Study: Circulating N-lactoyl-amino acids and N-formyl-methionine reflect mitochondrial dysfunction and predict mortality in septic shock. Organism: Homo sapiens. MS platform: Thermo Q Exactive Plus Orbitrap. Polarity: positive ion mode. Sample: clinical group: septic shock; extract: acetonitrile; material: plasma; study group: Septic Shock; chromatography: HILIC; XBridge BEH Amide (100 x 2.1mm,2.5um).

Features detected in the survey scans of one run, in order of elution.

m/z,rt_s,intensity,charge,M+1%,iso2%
302.070,366,4.4e5,-,-,-
214.006,366,4.2e5,-,-,-
176.103,366,3.8e5,-,-,-
384.072,366,3.4e5,-,-,-
844.880,366,2.9e5,-,-,-
400.903,366,2.9e5,-,-,-
762.878,366,2.8e5,-,-,-
639.873,366,1.9e5,-,-,-
812.896,366,1.2e5,-,-,-
182.115,367,8.6e5,-,-,-
438.916,367,8.0e5,-,-,-
504.888,367,5.7e5,-,-,-
646.911,367,5.2e5,-,-,-
294.938,367,4.8e5,-,-,-
422.884,367,4.5e5,-,-,-
545.889,367,4.5e5,-,-,-
709.895,367,4.4e5,-,-,-
563.431,367,3.6e5,-,-,-
356.913,367,3.5e5,-,-,-
950.960,367,3.3e5,-,-,-
460.924,367,3.2e5,-,-,-
926.882,367,2.8e5,-,-,-
721.876,367,2.8e5,-,-,-
903.424,367,2.7e5,-,-,-
564.909,367,2.6e5,-,-,-
885.880,367,2.6e5,-,-,-
680.873,367,2.4e5,-,-,-
378.921,367,2.2e5,-,-,-
938.862,367,2.1e5,-,-,-
648.890,367,1.8e5,-,-,-
105.999,367,1.7e5,-,-,-
346.121,367,1.7e5,-,-,-
130.958,369,8.3e5,-,-,-
586.890,369,8.2e5,-,-,-
656.913,369,7.8e5,-,-,-
492.907,369,7.4e5,-,-,-
533.909,369,7.0e5,-,-,-
820.919,369,6.8e5,-,-,-
520.919,369,6.5e5,-,-,-
602.922,369,6.2e5,-,-,-
627.892,369,4.2e5,-,-,-
955.903,369,3.2e5,-,-,-
803.878,369,3.1e5,-,-,-
212.972,369,3.1e5,-,-,-
463.886,369,3.1e5,-,-,-
482.906,369,2.9e5,-,-,-
856.860,369,2.7e5,-,-,-
268.962,369,1.8e5,-,-,-
178.009,369,1.8e5,-,-,-
159.076,369,1.5e5,-,-,-
459.921,369,1.5e5,-,-,-
628.394,369,1.3e5,-,-,-
100.076,369,1.3e5,-,-,-
633.453,370,9.0e5,-,-,-
902.922,370,5.9e5,1,45,-
943.924,370,5.2e5,-,-,-
686.436,370,5.2e5,-,-,-
791.898,370,5.1e5,-,-,-
75.444,370,4.1e5,-,-,-
226.976,370,3.9e5,-,-,-
78.106,370,3.4e5,-,-,-
891.443,370,3.4e5,-,-,-
739.417,370,3.3e5,-,-,-
522.430,370,3.3e5,-,-,-
698.417,370,3.0e5,-,-,-
551.952,370,2.6e5,-,-,-
657.415,370,2.6e5,-,-,-
434.984,370,2.5e5,-,-,-
706.932,370,2.1e5,-,-,-
575.412,370,1.9e5,-,-,-
156.042,370,1.9e5,-,-,-
93.666,370,1.4e5,-,-,-
750.896,371,8.7e5,-,-,-
105.028,371,5.9e5,-,-,-
645.434,371,5.0e5,2,128,-
727.437,371,4.3e5,-,-,-
604.433,371,3.6e5,2,55,-
105.000,371,3.1e5,-,-,-
255.986,371,2.8e5,-,-,-
862.420,371,2.7e5,-,-,-
187.081,371,2.7e5,-,-,-
313.142,371,1.6e5,-,-,-
128.958,372,9.0e5,-,-,-
832.899,372,8.6e5,1,28,-
960.964,372,7.5e5,-,-,-
574.910,372,6.3e5,-,-,-
861.921,372,6.1e5,-,-,-
684.924,372,3.5e5,-,-,-
868.957,372,3.3e5,-,-,-
354.009,372,2.6e5,-,-,-
474.000,372,2.6e5,-,-,-
546.955,372,2.1e5,-,-,-
269.986,372,2.0e5,-,-,-
884.522,372,1.7e5,-,-,-
534.410,372,1.6e5,-,-,-
520.944,372,1.5e5,-,-,-
730.892,372,1.4e5,-,-,-
544.881,372,9.0e4,-,-,-
660.964,373,9.2e5,-,-,-
128.949,373,8.6e5,-,-,-
268.975,373,8.5e5,-,-,-
104.987,373,8.3e5,-,-,-
779.917,373,8.3e5,1,18,-
697.915,373,8.0e5,-,-,-
744.477,373,7.4e5,-,-,-
786.953,373,7.0e5,-,-,-
510.449,373,6.8e5,-,-,-
518.966,373,6.4e5,-,-,-
720.014,373,6.0e5,-,-,-
187.007,373,5.3e5,-,-,-
850.441,373,5.0e5,2,56,-
920.463,373,4.6e5,-,-,-
989.985,373,4.3e5,-,-,-
810.917,373,4.2e5,-,-,-
814.499,373,3.9e5,-,-,-
896.502,373,3.7e5,-,-,-
469.448,373,3.3e5,-,-,-
451.905,373,3.1e5,-,-,-
973.446,373,2.4e5,2,119,-
187.013,373,2.1e5,-,-,-
108.249,373,1.9e5,-,-,-
71.657,373,1.8e5,-,-,-
377.945,373,1.7e5,-,-,-
427.945,373,1.6e5,-,-,-
73.551,373,1.2e5,-,-,-
104.998,374,9.1e5,-,-,-
931.942,374,8.7e5,-,-,-
919.963,374,8.6e5,-,-,-
691.496,374,7.8e5,-,-,-
785.479,374,7.4e5,-,-,-
592.452,374,6.9e5,2,56,-
551.450,374,6.5e5,-,-,-
914.903,374,6.3e5,-,-,-
732.497,374,6.3e5,2,66,-
855.000,374,6.2e5,-,-,-
742.967,374,6.0e5,-,-,-
638.011,374,5.9e5,2,47,-
433.035,374,5.7e5,-,-,-
78.107,374,5.5e5,-,-,-
773.499,374,5.4e5,-,-,-
105.005,374,5.4e5,-,-,-
802.017,374,4.9e5,-,-,-
867.481,374,4.4e5,-,-,-
84.556,374,4.1e5,-,-,-
961.466,374,4.0e5,-,-,-
624.929,374,3.7e5,-,-,-
873.900,374,3.5e5,-,-,-
87.218,374,3.3e5,-,-,-
944.423,374,3.3e5,-,-,-
128.960,374,3.2e5,-,-,-
542.926,374,3.1e5,-,-,-
978.002,374,2.9e5,-,-,-
518.014,374,2.6e5,-,-,-
720.516,374,2.4e5,-,-,-
554.999,374,2.4e5,-,-,-
169.980,374,2.3e5,-,-,-
187.024,374,2.3e5,-,-,-
442.950,374,2.0e5,-,-,-
554.941,374,2.0e5,-,-,-
96.329,374,1.9e5,-,-,-
476.962,374,1.5e5,-,-,-
128.969,374,1.4e5,-,-,-
128.964,374,1.1e5,-,-,-
270.977,376,8.4e5,-,-,-
615.912,376,8.2e5,-,-,-
674.455,376,7.5e5,-,-,-
896.001,376,7.5e5,1,35,-
715.456,376,6.2e5,2,44,-
884.021,376,6.0e5,-,-,-
879.462,376,5.4e5,-,-,-
728.914,376,5.2e5,-,-,-
937.003,376,4.7e5,2,70,-
104.999,376,4.5e5,-,-,-
768.439,376,4.2e5,-,-,-
269.146,376,4.2e5,-,-,-
272.006,376,3.7e5,-,-,-
932.444,376,3.6e5,-,-,-
786.984,376,3.5e5,-,-,-
966.023,376,3.4e5,-,-,-
104.981,376,3.1e5,-,-,-
105.006,376,3.0e5,-,-,-
187.081,376,2.8e5,-,-,-
821.421,376,2.8e5,-,-,-
93.667,376,2.7e5,-,-,-
481.428,376,2.4e5,-,-,-
679.515,376,2.4e5,-,-,-
766.927,376,2.0e5,-,-,-
892.917,376,1.7e5,-,-,-
186.974,376,1.7e5,-,-,-
582.995,377,5.5e5,-,-,-
664.997,377,5.0e5,-,-,-
105.028,377,4.5e5,-,-,-
278.944,377,3.7e5,-,-,-
524.953,377,3.4e5,-,-,-
770.962,377,2.3e5,-,-,-
585.011,378,8.1e5,-,-,-
650.983,378,6.7e5,-,-,-
225.034,378,6.1e5,-,-,-
140.068,378,3.7e5,-,-,-
340.882,378,2.8e5,-,-,-
